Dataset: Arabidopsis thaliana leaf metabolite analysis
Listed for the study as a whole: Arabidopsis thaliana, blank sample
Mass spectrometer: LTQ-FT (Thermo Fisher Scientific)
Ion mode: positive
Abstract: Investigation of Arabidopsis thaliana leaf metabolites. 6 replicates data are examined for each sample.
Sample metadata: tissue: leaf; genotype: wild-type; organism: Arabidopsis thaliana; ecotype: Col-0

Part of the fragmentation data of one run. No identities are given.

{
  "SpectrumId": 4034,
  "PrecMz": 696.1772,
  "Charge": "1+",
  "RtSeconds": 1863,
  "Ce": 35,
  "Mz": [678.376, 544.487, 543.621, 542.630, 524.571, 517.977, 516.837, 516.214, 390.952, 384.222, 383.090],
  "int": [64, 567, 103, 39, 72, 38, 999, 147, 200, 40, 633]
}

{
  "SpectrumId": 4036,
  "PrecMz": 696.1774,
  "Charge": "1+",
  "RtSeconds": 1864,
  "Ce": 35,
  "Mz": [678.354, 544.624, 543.897, 543.040, 524.594, 517.959, 516.808, 516.064, 390.962, 384.216, 383.085],
  "int": [59, 418, 158, 62, 64, 68, 999, 114, 186, 33, 576]
}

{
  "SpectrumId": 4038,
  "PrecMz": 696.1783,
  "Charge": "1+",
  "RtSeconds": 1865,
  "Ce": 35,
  "Mz": [678.452, 544.402, 543.044, 524.632, 518.003, 516.829, 516.100, 391.089, 384.218, 383.090],
  "int": [45, 607, 66, 86, 49, 999, 115, 206, 36, 580]
}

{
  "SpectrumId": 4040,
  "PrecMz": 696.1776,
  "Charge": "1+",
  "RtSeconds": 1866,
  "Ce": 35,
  "Mz": [678.595, 544.435, 543.268, 542.512, 524.727, 524.054, 517.916, 516.821, 516.175, 391.032, 384.197, 383.099, 373.083],
  "int": [43, 674, 58, 35, 63, 32, 39, 999, 130, 246, 48, 632, 37]
}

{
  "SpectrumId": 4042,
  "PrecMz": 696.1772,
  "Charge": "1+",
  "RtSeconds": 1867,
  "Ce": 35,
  "Mz": [677.823, 544.537, 543.502, 524.479, 517.843, 516.877, 516.245, 391.044, 384.182, 383.103, 373.147],
  "int": [36, 651, 155, 91, 43, 999, 250, 297, 35, 649, 36]
}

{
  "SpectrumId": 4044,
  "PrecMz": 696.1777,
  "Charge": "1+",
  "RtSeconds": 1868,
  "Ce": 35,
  "Mz": [678.332, 544.628, 543.696, 524.689, 517.990, 516.787, 411.134, 391.042, 384.123, 383.054, 372.941],
  "int": [63, 491, 99, 69, 47, 999, 40, 291, 33, 524, 35]
}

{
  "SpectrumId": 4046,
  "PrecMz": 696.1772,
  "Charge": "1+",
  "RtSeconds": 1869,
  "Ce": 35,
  "Mz": [678.243, 544.471, 543.236, 542.630, 524.642, 517.854, 516.788, 516.088, 411.142, 390.940, 384.161, 383.114, 373.167, 275.145],
  "int": [46, 798, 38, 35, 130, 43, 999, 132, 62, 452, 56, 610, 54, 31]
}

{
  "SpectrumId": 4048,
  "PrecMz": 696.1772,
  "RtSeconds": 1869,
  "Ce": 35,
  "Mz": [678.464, 544.709, 543.761, 542.683, 524.593, 523.921, 517.880, 516.855, 516.228, 411.118, 390.964, 384.257, 383.115, 373.113, 275.069],
  "int": [56, 764, 182, 39, 145, 40, 41, 999, 199, 108, 564, 32, 642, 71, 51]
}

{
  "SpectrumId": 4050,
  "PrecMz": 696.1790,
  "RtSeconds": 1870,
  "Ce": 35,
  "Mz": [678.138, 545.782, 544.712, 543.823, 542.607, 524.747, 517.840, 516.794, 516.122, 411.189, 391.007, 384.147, 383.065, 373.065, 275.031],
  "int": [49, 38, 704, 193, 47, 155, 51, 999, 90, 119, 647, 44, 546, 68, 52]
}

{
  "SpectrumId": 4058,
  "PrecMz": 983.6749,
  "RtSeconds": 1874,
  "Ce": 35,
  "Mz": [967.588, 966.348, 965.323, 964.673, 963.797, 962.955, 953.570, 951.005, 950.032, 949.129, 945.021, 924.841, 924.067, 821.164, 820.036, 819.036, 802.201, 801.086],
  "int": [329, 249, 386, 234, 432, 359, 280, 183, 258, 217, 241, 182, 326, 245, 889, 999, 277, 505]
}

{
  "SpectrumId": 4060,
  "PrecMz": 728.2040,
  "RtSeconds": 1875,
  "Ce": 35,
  "Mz": [678.545, 544.676, 544.010, 383.044, 331.071],
  "int": [98, 174, 59, 59, 999]
}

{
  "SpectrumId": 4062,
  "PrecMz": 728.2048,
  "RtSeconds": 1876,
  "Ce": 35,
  "Mz": [678.502, 544.723, 544.118, 390.981, 383.173, 331.050],
  "int": [97, 180, 72, 36, 45, 999]
}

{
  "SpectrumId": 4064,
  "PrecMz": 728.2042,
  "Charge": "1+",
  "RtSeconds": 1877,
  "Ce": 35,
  "Mz": [678.557, 544.602, 543.679, 383.053, 331.089],
  "int": [104, 217, 39, 42, 999]
}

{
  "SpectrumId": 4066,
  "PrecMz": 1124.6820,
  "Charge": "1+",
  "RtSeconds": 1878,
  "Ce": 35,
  "Mz": [1107.622, 1106.678, 1105.614, 1095.588, 1067.650, 1066.586, 1065.592, 1038.610, 1037.632, 995.602, 994.543],
  "int": [53, 149, 229, 35, 223, 629, 999, 30, 36, 50, 92]
}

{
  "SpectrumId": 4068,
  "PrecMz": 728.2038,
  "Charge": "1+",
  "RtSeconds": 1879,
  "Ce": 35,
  "Mz": [678.532, 544.748, 543.920, 383.230, 331.109],
  "int": [105, 191, 62, 45, 999]
}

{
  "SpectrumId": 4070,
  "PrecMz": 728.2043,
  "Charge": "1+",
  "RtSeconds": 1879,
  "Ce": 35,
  "Mz": [678.534, 544.586, 383.072, 331.130, 271.146],
  "int": [114, 237, 41, 999, 32]
}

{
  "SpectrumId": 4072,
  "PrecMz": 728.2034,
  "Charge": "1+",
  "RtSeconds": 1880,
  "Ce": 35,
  "Mz": [678.515, 544.514, 383.155, 331.057, 271.206],
  "int": [141, 267, 46, 999, 33]
}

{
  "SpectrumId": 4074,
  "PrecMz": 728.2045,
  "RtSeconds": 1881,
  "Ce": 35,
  "Mz": [678.447, 544.688, 544.038, 383.094, 331.072],
  "int": [144, 206, 31, 41, 999]
}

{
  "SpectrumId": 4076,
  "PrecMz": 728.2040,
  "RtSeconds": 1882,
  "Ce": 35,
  "Mz": [678.506, 544.639, 543.794, 383.083, 331.061, 271.180],
  "int": [147, 224, 48, 42, 999, 34]
}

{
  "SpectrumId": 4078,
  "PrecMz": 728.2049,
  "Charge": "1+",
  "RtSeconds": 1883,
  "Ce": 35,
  "Mz": [678.624, 544.693, 543.882, 383.071, 331.081, 299.140],
  "int": [141, 206, 48, 37, 999, 33]
}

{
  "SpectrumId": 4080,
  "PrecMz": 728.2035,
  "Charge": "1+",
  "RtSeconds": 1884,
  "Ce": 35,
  "Mz": [678.404, 544.655, 543.734, 383.106, 331.098, 271.174],
  "int": [151, 245, 40, 42, 999, 34]
}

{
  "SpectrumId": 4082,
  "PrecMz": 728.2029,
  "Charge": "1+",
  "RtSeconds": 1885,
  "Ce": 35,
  "Mz": [678.558, 677.781, 544.639, 543.573, 383.178, 331.074],
  "int": [114, 32, 230, 34, 44, 999]
}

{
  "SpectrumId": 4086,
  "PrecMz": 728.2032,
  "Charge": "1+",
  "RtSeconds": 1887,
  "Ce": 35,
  "Mz": [678.463, 544.524, 383.160, 331.117, 271.208],
  "int": [160, 253, 53, 999, 30]
}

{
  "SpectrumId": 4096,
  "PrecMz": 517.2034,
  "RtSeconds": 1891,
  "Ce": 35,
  "Mz": [500.941, 499.815, 469.164, 468.127, 450.094, 432.095, 383.238, 338.026, 308.196, 306.135],
  "int": [31, 884, 118, 627, 151, 36, 48, 999, 32, 163]
}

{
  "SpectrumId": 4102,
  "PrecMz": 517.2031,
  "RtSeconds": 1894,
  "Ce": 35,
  "Mz": [499.832, 469.243, 468.105, 450.085, 432.094, 383.202, 338.036, 306.100],
  "int": [817, 113, 629, 141, 39, 51, 999, 190]
}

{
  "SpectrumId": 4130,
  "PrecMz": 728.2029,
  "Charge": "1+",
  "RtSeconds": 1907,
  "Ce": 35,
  "Mz": [695.694, 678.634, 677.941, 562.748, 544.349, 542.570, 524.809, 524.137, 516.963, 516.291, 391.136, 383.183, 331.088, 299.169],
  "int": [80, 999, 212, 126, 832, 40, 44, 32, 563, 97, 169, 298, 894, 31]
}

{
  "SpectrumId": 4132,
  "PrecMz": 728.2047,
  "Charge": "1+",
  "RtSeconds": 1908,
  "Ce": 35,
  "Mz": [695.945, 678.601, 677.886, 562.420, 544.638, 543.784, 543.177, 524.683, 516.906, 516.182, 391.117, 383.126, 331.141],
  "int": [50, 999, 161, 138, 573, 127, 43, 77, 519, 74, 155, 224, 725]
}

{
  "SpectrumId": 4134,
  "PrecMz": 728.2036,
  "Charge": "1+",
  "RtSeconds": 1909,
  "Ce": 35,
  "Mz": [695.857, 678.629, 678.020, 677.191, 562.689, 544.463, 543.514, 542.779, 524.766, 516.946, 516.297, 390.984, 383.187, 331.129],
  "int": [55, 999, 229, 40, 123, 653, 44, 39, 55, 521, 124, 163, 267, 820]
}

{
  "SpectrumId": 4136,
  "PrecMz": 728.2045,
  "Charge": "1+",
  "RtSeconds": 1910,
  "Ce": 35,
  "Mz": [695.811, 678.661, 677.910, 562.631, 544.660, 543.677, 542.972, 524.590, 516.800, 391.079, 383.161, 331.110],
  "int": [87, 999, 198, 127, 519, 99, 51, 66, 590, 98, 207, 610]
}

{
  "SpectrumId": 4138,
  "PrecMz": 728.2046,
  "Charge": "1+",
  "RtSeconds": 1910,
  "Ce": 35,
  "Mz": [695.663, 678.730, 677.943, 562.646, 544.634, 543.417, 524.602, 516.957, 516.266, 391.060, 383.132, 331.133],
  "int": [53, 999, 192, 151, 558, 99, 55, 547, 90, 157, 234, 648]
}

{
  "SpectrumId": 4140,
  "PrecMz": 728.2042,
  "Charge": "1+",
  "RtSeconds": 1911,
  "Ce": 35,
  "Mz": [695.940, 678.716, 678.094, 562.751, 562.040, 544.514, 543.311, 524.458, 516.782, 391.005, 383.171, 331.056],
  "int": [63, 999, 420, 141, 31, 723, 123, 84, 627, 143, 250, 722]
}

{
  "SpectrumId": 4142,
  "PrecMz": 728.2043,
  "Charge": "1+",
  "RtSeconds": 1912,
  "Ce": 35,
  "Mz": [695.910, 678.630, 677.751, 562.679, 544.500, 543.256, 524.672, 516.850, 516.183, 391.058, 383.209, 331.120],
  "int": [60, 999, 121, 129, 603, 56, 57, 484, 57, 119, 222, 633]
}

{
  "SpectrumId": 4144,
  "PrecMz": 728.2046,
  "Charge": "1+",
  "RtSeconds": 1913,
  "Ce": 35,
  "Mz": [695.730, 678.602, 677.913, 562.798, 561.979, 544.516, 543.569, 524.867, 516.730, 516.005, 391.051, 383.156, 331.202],
  "int": [82, 999, 241, 118, 44, 635, 140, 40, 626, 42, 159, 249, 642]
}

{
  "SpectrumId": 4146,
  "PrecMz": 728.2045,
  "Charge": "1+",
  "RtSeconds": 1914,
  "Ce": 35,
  "Mz": [695.946, 678.600, 677.970, 562.828, 562.188, 544.556, 543.517, 542.781, 524.596, 516.767, 390.941, 383.114, 331.115],
  "int": [50, 999, 241, 114, 34, 604, 77, 39, 53, 600, 136, 214, 613]
}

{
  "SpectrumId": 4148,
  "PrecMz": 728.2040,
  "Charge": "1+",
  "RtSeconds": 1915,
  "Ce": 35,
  "Mz": [695.870, 678.640, 677.936, 562.652, 544.527, 543.596, 542.397, 524.775, 516.792, 391.028, 383.090, 331.231],
  "int": [54, 999, 194, 132, 586, 99, 32, 53, 569, 153, 233, 624]
}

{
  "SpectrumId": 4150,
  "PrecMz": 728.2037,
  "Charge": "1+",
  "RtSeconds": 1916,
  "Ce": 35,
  "Mz": [695.779, 678.465, 562.765, 544.528, 543.626, 524.529, 516.774, 391.079, 383.173, 331.203],
  "int": [43, 999, 94, 472, 97, 41, 489, 113, 215, 558]
}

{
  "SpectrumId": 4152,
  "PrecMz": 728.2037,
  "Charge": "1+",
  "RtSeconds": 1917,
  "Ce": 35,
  "Mz": [695.917, 678.573, 677.743, 562.685, 561.947, 544.504, 543.416, 524.712, 516.784, 391.088, 383.230, 331.190],
  "int": [49, 999, 146, 109, 34, 584, 80, 63, 536, 123, 217, 640]
}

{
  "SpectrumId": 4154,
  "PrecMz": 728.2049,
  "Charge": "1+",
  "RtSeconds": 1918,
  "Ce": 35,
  "Mz": [678.669, 677.891, 562.589, 544.546, 543.514, 542.830, 524.796, 516.814, 516.174, 391.114, 383.166, 331.068],
  "int": [999, 170, 133, 659, 32, 47, 61, 496, 78, 127, 255, 663]
}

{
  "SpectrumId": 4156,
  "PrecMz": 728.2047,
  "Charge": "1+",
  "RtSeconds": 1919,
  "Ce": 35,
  "Mz": [695.723, 678.608, 677.849, 562.667, 544.807, 544.022, 543.020, 524.424, 516.817, 516.153, 391.102, 383.054, 331.075],
  "int": [46, 999, 170, 140, 404, 254, 69, 65, 582, 39, 103, 265, 680]
}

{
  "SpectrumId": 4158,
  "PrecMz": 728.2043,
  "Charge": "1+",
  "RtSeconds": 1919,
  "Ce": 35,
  "Mz": [695.806, 678.687, 677.983, 562.698, 561.883, 544.465, 543.330, 524.722, 516.855, 516.253, 391.041, 383.059, 331.060],
  "int": [54, 999, 282, 136, 36, 841, 103, 101, 689, 136, 196, 450, 806]
}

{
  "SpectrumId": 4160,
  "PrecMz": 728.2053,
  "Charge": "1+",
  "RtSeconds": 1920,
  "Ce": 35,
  "Mz": [695.676, 678.699, 677.805, 562.715, 561.946, 544.335, 524.716, 516.776, 391.187, 383.148, 331.136],
  "int": [65, 999, 175, 110, 40, 879, 61, 856, 121, 350, 711]
}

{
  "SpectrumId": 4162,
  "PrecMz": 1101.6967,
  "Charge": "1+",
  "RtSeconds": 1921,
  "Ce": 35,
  "Mz": [1084.685, 1083.513, 1044.534, 1043.384, 892.519, 891.614, 834.351, 745.339, 666.377, 665.252, 648.390, 647.268, 632.284, 607.288, 504.166, 486.250, 485.269, 339.131],
  "int": [117, 210, 65, 425, 166, 58, 62, 46, 312, 999, 81, 282, 45, 83, 51, 97, 127, 86]
}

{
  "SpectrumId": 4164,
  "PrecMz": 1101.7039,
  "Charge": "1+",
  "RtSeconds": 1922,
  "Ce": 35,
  "Mz": [1084.681, 1083.518, 1044.491, 1043.377, 893.421, 892.350, 891.397, 859.528, 745.257, 666.259, 665.259, 648.223, 647.213, 632.318, 607.254, 486.294, 485.277, 339.346],
  "int": [104, 286, 65, 345, 41, 141, 45, 43, 43, 234, 999, 65, 249, 51, 87, 84, 151, 44]
}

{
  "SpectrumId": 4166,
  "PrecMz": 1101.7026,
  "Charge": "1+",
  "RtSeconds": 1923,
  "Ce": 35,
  "Mz": [1084.656, 1083.580, 1044.516, 1043.512, 892.424, 891.577, 859.378, 833.871, 666.314, 665.293, 648.104, 647.249, 607.248, 598.354, 504.195, 486.262, 485.288, 339.134],
  "int": [110, 271, 80, 381, 172, 76, 53, 44, 290, 999, 51, 217, 119, 36, 57, 125, 120, 43]
}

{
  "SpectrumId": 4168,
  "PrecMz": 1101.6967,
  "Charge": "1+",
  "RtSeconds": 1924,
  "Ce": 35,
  "Mz": [1085.552, 1084.540, 1083.571, 1044.335, 1043.394, 893.375, 892.401, 891.508, 667.355, 666.280, 665.275, 648.325, 647.302, 608.343, 607.279, 486.256, 485.290, 339.205],
  "int": [45, 142, 216, 225, 358, 58, 114, 55, 42, 327, 999, 102, 182, 48, 67, 119, 101, 58]
}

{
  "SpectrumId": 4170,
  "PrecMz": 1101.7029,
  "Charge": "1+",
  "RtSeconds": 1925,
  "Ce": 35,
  "Mz": [1084.566, 1083.546, 1044.317, 1043.364, 988.501, 892.357, 891.523, 859.533, 745.321, 666.344, 665.296, 648.467, 647.281, 632.307, 607.270, 486.228, 485.272, 339.218],
  "int": [102, 213, 77, 268, 36, 91, 62, 48, 45, 209, 999, 60, 204, 49, 96, 93, 102, 35]
}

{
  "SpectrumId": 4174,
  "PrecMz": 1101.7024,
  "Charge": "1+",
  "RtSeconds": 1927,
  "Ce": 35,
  "Mz": [1084.684, 1083.551, 1044.458, 1043.424, 893.500, 892.352, 891.371, 834.358, 745.192, 666.301, 665.290, 648.287, 647.281, 632.265, 607.171, 504.273, 486.164, 485.153],
  "int": [125, 272, 87, 323, 42, 173, 41, 49, 38, 243, 999, 61, 166, 37, 78, 50, 86, 140]
}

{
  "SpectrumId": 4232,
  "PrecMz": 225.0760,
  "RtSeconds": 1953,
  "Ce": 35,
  "Mz": [208.096, 207.101],
  "int": [83, 999]
}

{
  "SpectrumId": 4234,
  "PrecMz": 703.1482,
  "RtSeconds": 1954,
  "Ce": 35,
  "Mz": [586.757, 363.022, 229.055, 207.126],
  "int": [40, 999, 106, 41]
}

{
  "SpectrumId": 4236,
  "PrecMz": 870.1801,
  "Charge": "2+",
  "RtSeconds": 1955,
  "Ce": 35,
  "Mz": [1059.677, 1058.649, 718.877, 699.800, 530.002, 341.078],
  "int": [41, 677, 344, 999, 103, 47]
}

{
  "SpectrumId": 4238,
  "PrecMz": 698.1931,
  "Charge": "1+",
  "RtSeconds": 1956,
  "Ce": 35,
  "Mz": [680.566, 679.381, 678.385, 547.003, 545.068, 544.439, 526.845, 517.795, 516.942, 393.080, 392.200, 390.939, 369.173, 356.694, 340.344, 339.304, 323.086, 207.210],
  "int": [39, 43, 45, 46, 30, 56, 200, 68, 59, 114, 44, 104, 33, 44, 462, 95, 234, 999]
}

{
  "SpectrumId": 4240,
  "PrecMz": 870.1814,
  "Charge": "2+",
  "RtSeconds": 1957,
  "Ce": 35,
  "Mz": [1059.726, 1058.621, 718.830, 699.824, 602.879, 530.098, 341.114],
  "int": [46, 667, 291, 999, 32, 81, 58]
}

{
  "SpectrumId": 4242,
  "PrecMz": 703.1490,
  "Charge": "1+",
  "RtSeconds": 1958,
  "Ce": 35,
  "Mz": [363.103, 229.136, 207.095],
  "int": [999, 112, 33]
}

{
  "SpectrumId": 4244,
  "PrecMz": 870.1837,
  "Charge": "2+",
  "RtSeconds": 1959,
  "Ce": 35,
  "Mz": [1059.729, 1058.573, 718.902, 700.527, 699.828, 698.557, 529.934, 340.891],
  "int": [35, 677, 326, 70, 999, 50, 71, 64]
}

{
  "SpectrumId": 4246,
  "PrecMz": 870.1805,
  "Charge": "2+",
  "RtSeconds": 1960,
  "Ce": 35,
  "Mz": [1058.714, 1058.101, 718.916, 699.808, 530.065, 341.176],
  "int": [497, 82, 314, 999, 101, 41]
}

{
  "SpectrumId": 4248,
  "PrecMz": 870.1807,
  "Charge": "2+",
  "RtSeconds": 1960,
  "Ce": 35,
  "Mz": [1059.833, 1058.667, 718.761, 706.346, 700.513, 699.834, 698.877, 698.047, 529.850, 340.869],
  "int": [44, 574, 326, 32, 79, 999, 57, 50, 72, 43]
}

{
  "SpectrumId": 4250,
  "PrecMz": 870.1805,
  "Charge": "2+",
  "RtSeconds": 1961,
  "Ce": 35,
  "Mz": [1059.755, 1058.625, 718.962, 718.317, 706.173, 700.486, 699.761, 698.047, 602.687, 530.174, 340.990],
  "int": [31, 607, 238, 32, 49, 85, 999, 105, 33, 50, 62]
}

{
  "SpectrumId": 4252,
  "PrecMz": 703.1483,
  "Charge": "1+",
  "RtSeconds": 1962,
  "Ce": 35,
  "Mz": [363.003, 229.018, 207.079],
  "int": [999, 104, 39]
}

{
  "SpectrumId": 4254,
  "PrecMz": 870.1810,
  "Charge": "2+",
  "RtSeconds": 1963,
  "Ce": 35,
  "Mz": [1059.567, 1058.700, 1058.081, 719.842, 718.838, 707.275, 706.152, 700.630, 699.865, 698.492, 697.727, 689.288, 688.307, 602.654, 559.155, 530.934, 529.896, 341.008],
  "int": [35, 512, 79, 39, 318, 55, 154, 51, 999, 225, 115, 33, 44, 36, 52, 35, 93, 71]
}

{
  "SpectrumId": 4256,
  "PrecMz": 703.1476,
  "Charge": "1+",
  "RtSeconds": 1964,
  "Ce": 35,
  "Mz": [586.820, 530.684, 363.006, 229.119, 207.152],
  "int": [32, 41, 999, 108, 45]
}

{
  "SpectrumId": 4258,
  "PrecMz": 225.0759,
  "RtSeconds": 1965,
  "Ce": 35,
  "Mz": [208.196, 207.082],
  "int": [85, 999]
}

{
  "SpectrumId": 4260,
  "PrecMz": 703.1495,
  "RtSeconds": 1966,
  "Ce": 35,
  "Mz": [586.798, 363.018, 229.010, 207.148],
  "int": [53, 999, 110, 40]
}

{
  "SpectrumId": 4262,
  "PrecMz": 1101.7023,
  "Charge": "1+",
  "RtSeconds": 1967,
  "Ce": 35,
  "Mz": [1084.703, 1083.652, 1044.480, 1043.450, 892.402, 891.439, 834.196, 759.081, 745.280, 666.216, 665.284, 648.303, 647.323, 607.315, 504.300, 486.269, 485.255, 339.169],
  "int": [127, 231, 82, 326, 129, 45, 64, 38, 45, 269, 999, 55, 240, 74, 49, 112, 117, 58]
}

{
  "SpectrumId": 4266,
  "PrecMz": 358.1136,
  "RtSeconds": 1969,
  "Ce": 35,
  "Mz": [340.769, 339.760, 207.072],
  "int": [205, 55, 999]
}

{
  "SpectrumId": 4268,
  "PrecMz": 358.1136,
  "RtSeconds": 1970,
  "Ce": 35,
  "Mz": [340.675, 207.098],
  "int": [223, 999]
}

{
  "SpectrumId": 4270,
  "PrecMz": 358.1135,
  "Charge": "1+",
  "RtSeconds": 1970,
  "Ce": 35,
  "Mz": [340.699, 339.910, 207.092],
  "int": [202, 41, 999]
}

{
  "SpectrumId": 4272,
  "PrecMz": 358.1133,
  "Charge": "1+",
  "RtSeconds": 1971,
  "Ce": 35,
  "Mz": [208.125, 207.108],
  "int": [31, 999]
}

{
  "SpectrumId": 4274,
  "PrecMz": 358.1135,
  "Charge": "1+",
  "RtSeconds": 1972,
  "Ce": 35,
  "Mz": [340.633, 207.086],
  "int": [220, 999]
}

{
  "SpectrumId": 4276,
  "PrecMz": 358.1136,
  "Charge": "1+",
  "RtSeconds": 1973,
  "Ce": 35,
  "Mz": [340.672, 339.492, 207.109],
  "int": [218, 33, 999]
}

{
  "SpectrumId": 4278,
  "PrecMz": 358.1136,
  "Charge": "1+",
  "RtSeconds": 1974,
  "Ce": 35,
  "Mz": [340.696, 339.754, 207.108],
  "int": [216, 31, 999]
}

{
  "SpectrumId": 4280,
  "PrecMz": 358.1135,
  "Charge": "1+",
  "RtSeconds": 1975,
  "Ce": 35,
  "Mz": [340.707, 339.682, 207.075],
  "int": [213, 37, 999]
}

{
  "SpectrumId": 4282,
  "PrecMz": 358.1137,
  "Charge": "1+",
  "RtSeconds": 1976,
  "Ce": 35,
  "Mz": [340.654, 208.181, 207.111],
  "int": [233, 31, 999]
}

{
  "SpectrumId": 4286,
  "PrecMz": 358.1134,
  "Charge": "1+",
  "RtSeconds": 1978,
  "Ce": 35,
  "Mz": [340.729, 339.735, 207.088],
  "int": [209, 40, 999]
}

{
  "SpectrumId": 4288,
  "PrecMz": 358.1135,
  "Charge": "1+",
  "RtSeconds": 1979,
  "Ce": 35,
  "Mz": [340.583, 207.077],
  "int": [254, 999]
}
